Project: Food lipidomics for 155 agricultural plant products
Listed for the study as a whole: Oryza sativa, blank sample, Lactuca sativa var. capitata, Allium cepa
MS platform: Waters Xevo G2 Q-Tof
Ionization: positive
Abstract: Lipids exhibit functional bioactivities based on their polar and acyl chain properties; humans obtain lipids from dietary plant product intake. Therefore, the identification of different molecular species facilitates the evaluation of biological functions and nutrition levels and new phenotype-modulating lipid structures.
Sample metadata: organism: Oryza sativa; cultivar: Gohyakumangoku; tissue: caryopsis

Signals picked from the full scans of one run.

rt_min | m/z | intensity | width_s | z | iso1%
0.42 | 239.171 | 6.5e2 | 2 | - | -
0.43 | 171.099 | 8.3e2 | 3 | - | -
0.43 | 290.159 | 6.8e2 | 3 | - | -
0.43 | 241.106 | 6.8e2 | 4 | - | -
0.43 | 170.129 | 1.6e3 | 3 | - | -
0.43 | 274.166 | 9.7e2 | 8 | - | -
0.43 | 227.203 | 9.3e2 | 2 | - | -
0.43 | 253.176 | 8.9e2 | 3 | - | -
0.44 | 139.049 | 1.2e3 | 3 | - | -
0.44 | 237.145 | 9.6e2 | 2 | - | -
0.44 | 227.206 | 7.1e2 | 3 | - | -
0.44 | 223.173 | 6.1e2 | 3 | - | -
0.44 | 285.170 | 5.9e2 | 2 | - | -
0.45 | 253.144 | 1.4e3 | 3 | 1 | 25
0.45 | 157.089 | 1.1e3 | 4 | - | -
0.45 | 255.119 | 8.2e2 | 2 | - | -
0.45 | 185.079 | 6.4e2 | 2 | - | -
0.45 | 195.138 | 1.5e3 | 7 | - | -
0.45 | 272.152 | 7.4e2 | 3 | - | -
0.45 | 269.176 | 6.7e2 | 4 | - | -
0.45 | 267.153 | 1.3e3 | 2 | - | -
0.45 | 235.171 | 7.1e2 | 4 | - | -
0.46 | 262.168 | 1.0e3 | 8 | - | -
0.47 | 241.143 | 1.0e3 | 5 | - | -
0.47 | 199.172 | 8.7e2 | 2 | - | -
0.47 | 203.130 | 8.5e2 | 1 | - | -
0.47 | 177.056 | 1.1e3 | 6 | - | -
0.47 | 137.098 | 1.0e3 | 3 | - | -
0.47 | 257.141 | 9.6e2 | 2 | - | -
0.47 | 153.089 | 8.5e2 | 1 | - | -
0.47 | 251.186 | 7.8e2 | 5 | - | -
0.47 | 179.108 | 6.5e2 | 8 | - | -
0.47 | 185.081 | 6.0e2 | 6 | - | -
0.48 | 121.102 | 6.0e2 | 3 | - | -
0.48 | 244.194 | 8.8e2 | 1 | - | -
0.48 | 258.200 | 8.3e2 | 1 | - | -
0.48 | 304.174 | 6.8e2 | 3 | - | -
0.48 | 251.130 | 6.7e2 | 3 | - | -
0.48 | 197.152 | 6.2e2 | 2 | - | -
0.48 | 199.178 | 1.1e3 | 6 | - | -
0.48 | 267.162 | 7.6e2 | 3 | - | -
0.49 | 129.102 | 9.5e2 | 3 | - | -
0.49 | 187.095 | 7.4e2 | 3 | - | -
0.49 | 119.093 | 5.9e2 | 1 | - | -
0.49 | 271.151 | 1.1e3 | 3 | - | -
0.49 | 229.197 | 1.1e3 | 1 | - | -
0.49 | 223.131 | 6.7e2 | 2 | - | -
0.49 | 185.123 | 6.0e2 | 2 | - | -
0.50 | 246.169 | 1.0e3 | 4 | - | -
0.50 | 276.177 | 9.6e2 | 1 | - | -
0.50 | 269.141 | 1.0e3 | 1 | - | -
0.50 | 241.149 | 7.6e2 | 3 | - | -
0.50 | 198.160 | 6.2e2 | 2 | - | -
0.51 | 260.150 | 1.3e3 | 9 | - | -
0.51 | 246.171 | 1.1e3 | 2 | - | -
0.51 | 271.187 | 9.3e2 | 5 | - | -
0.51 | 251.164 | 7.4e2 | 4 | - | -
0.51 | 181.124 | 6.4e2 | 4 | - | -
0.51 | 330.202 | 6.1e2 | 3 | - | -
0.51 | 201.115 | 9.2e2 | 4 | - | -
0.51 | 213.145 | 6.4e2 | 2 | - | -
0.52 | 188.959 | 1.3e3 | 9 | - | -
0.52 | 167.110 | 1.1e3 | 7 | - | -
0.52 | 195.121 | 7.1e2 | 3 | - | -
0.52 | 111.080 | 6.5e2 | 9 | - | -
0.52 | 205.086 | 1.2e3 | 2 | - | -
0.52 | 283.154 | 7.0e2 | 5 | - | -
0.52 | 211.094 | 6.3e2 | 2 | - | -
0.52 | 181.086 | 6.1e2 | 1 | - | -
0.52 | 269.172 | 6.0e2 | 2 | - | -
0.52 | 213.150 | 1.1e3 | 8 | - | -
0.52 | 263.164 | 9.0e2 | 1 | - | -
0.52 | 187.097 | 6.2e2 | 2 | - | -
0.53 | 255.197 | 9.5e2 | 6 | - | -
0.53 | 228.129 | 8.9e2 | 3 | - | -
0.53 | 269.135 | 8.4e2 | 5 | - | -
0.53 | 193.134 | 7.2e2 | 1 | - | -
0.53 | 274.168 | 6.1e2 | 2 | - | -
0.53 | 143.069 | 6.0e2 | 2 | - | -
0.53 | 201.113 | 1.1e3 | 8 | - | -
0.53 | 225.112 | 9.6e2 | 4 | - | -
0.53 | 127.075 | 7.3e2 | 2 | - | -
0.53 | 276.148 | 6.1e2 | 3 | - | -
0.54 | 139.048 | 8.8e2 | 3 | - | -
0.54 | 197.155 | 7.1e2 | 2 | - | -
0.54 | 111.078 | 7.9e2 | 1 | - | -
0.54 | 223.100 | 7.5e2 | 1 | - | -
0.54 | 199.097 | 7.1e2 | 3 | - | -
0.55 | 285.168 | 8.7e2 | 2 | - | -
0.55 | 211.098 | 7.6e2 | 1 | - | -
0.55 | 111.085 | 6.7e2 | 3 | - | -
0.55 | 260.149 | 1.5e3 | 4 | - | -
0.55 | 179.106 | 8.2e2 | 3 | - | -
0.55 | 329.003 | 5.8e2 | 2 | - | -
0.56 | 288.179 | 1.2e3 | 6 | - | -
0.56 | 173.118 | 9.9e2 | 2 | - | -
0.56 | 253.146 | 9.7e2 | 5 | - | -
0.56 | 199.101 | 7.0e2 | 3 | - | -
0.56 | 245.139 | 6.6e2 | 5 | - | -
0.56 | 209.118 | 1.4e3 | 12 | - | -
